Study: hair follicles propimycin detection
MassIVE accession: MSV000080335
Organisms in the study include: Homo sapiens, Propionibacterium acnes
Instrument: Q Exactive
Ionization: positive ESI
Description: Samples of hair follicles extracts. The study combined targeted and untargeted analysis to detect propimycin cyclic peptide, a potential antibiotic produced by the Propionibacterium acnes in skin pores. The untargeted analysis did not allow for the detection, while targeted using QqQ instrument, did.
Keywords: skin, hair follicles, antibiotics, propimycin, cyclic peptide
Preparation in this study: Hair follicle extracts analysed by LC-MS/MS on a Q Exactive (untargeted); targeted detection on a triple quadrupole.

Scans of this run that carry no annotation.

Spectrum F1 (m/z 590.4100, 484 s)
133.0647:303 134.0679:33 177.0909:999 178.0943:131

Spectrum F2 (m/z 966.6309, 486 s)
203.1064:154 259.1689:999 260.1721:183

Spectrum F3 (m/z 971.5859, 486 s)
259.1688:37 301.1766:41 369.2032:63 385.1984:41 443.2400:59 529.2767:97 693.3970:94 694.4009:42 719.4141:51 971.5851:999

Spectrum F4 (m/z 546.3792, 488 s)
119.0855:77 133.0647:378 134.0680:32 177.0909:999 178.0943:127

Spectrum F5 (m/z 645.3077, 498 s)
147.1167:8 165.0311:68 275.1209:5 293.1268:28 353.1876:39 354.1908:10 645.3071:999

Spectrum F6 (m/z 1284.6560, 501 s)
223.0519:185 271.2052:64 279.1139:110 335.1766:61 433.1537:115 453.1226:100 509.1851:216 565.2476:94 621.3104:999 622.3136:342

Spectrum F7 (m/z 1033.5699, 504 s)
189.0155:25 223.0525:25 301.1400:101 413.2660:999 414.2693:243 509.1842:39 621.3105:63 643.2921:986 644.2956:363 645.2973:39

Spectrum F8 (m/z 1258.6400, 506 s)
223.0518:375 271.2050:176 279.1137:255 335.1765:176 453.1223:214 509.1849:541 510.1882:140 565.2474:271 621.3101:999 622.3133:337

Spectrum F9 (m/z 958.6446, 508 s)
223.0518:572 271.2050:204 279.1136:299 335.1764:186 453.1222:250 509.1846:539 510.1876:154 565.2473:226 621.3099:999 622.3130:390

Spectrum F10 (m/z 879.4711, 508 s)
86.0966:63 124.9992:24 181.0259:18 184.0733:687 185.0765:48 186.0779:15 219.1741:25 879.4694:999

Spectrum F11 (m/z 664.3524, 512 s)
147.1167:115 223.0518:384 279.1138:183 433.1538:177 453.1223:137 509.1848:293 510.1884:111 565.2477:116 621.3102:999 622.3135:448

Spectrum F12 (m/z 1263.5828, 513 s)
119.0855:190 120.0888:21 643.2922:999 644.2956:317 645.3003:51

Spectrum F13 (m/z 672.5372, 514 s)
177.0908:21 203.1429:26 219.1744:999 220.1777:169 672.5357:152

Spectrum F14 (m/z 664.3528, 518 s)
147.1168:94 223.0518:248 279.1137:139 433.1536:150 453.1222:121 509.1851:269 510.1892:98 565.2475:116 621.3096:999 622.3127:459

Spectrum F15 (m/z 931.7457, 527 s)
219.1772:5 259.1717:18 369.1862:5 703.6583:6 931.7426:999

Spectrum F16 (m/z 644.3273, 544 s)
147.1168:164 159.0804:126 213.1640:86 215.1431:250 223.0520:596 271.2051:275 279.1139:999 280.1176:171 335.1766:246 644.3267:180

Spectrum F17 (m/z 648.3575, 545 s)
147.1167:129 215.1429:160 223.0518:566 241.0620:126 271.2051:313 279.1138:999 280.1172:190 335.1767:424 605.3152:794 606.3187:344

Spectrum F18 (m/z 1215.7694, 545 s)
219.1743:791 220.1790:91 259.1685:225 260.1713:122 301.1755:116 369.2031:259 427.2452:113 631.4023:86 937.5784:106 1215.7676:999

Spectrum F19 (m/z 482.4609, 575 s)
85.0284:181 95.0855:29 117.0364:37 226.2165:999 227.2198:155 244.2268:215 245.2300:36 254.2474:182 255.2518:38 282.2786:131

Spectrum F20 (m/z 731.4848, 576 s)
110.0723:10 111.0925:5 112.0881:13 119.0866:7 241.2194:6 281.2497:5 419.1860:7 479.3856:22 731.4847:999

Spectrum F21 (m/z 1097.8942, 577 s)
269.2510:21 546.4853:46 547.4321:514 548.4362:191 573.3180:25 573.3623:34 573.4487:999 574.4520:350 575.4547:40

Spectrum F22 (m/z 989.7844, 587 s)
989.7837:999

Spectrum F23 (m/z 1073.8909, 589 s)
535.4329:450 536.4362:149 561.4487:999 562.4520:366 563.4554:37

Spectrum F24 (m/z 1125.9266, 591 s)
285.2423:22 561.4485:427 562.4514:163 587.3362:29 587.4642:999 588.4678:386 589.4697:36

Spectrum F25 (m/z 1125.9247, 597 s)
311.2578:25 561.4487:563 562.4519:181 587.4645:999 588.4680:365 589.4708:35
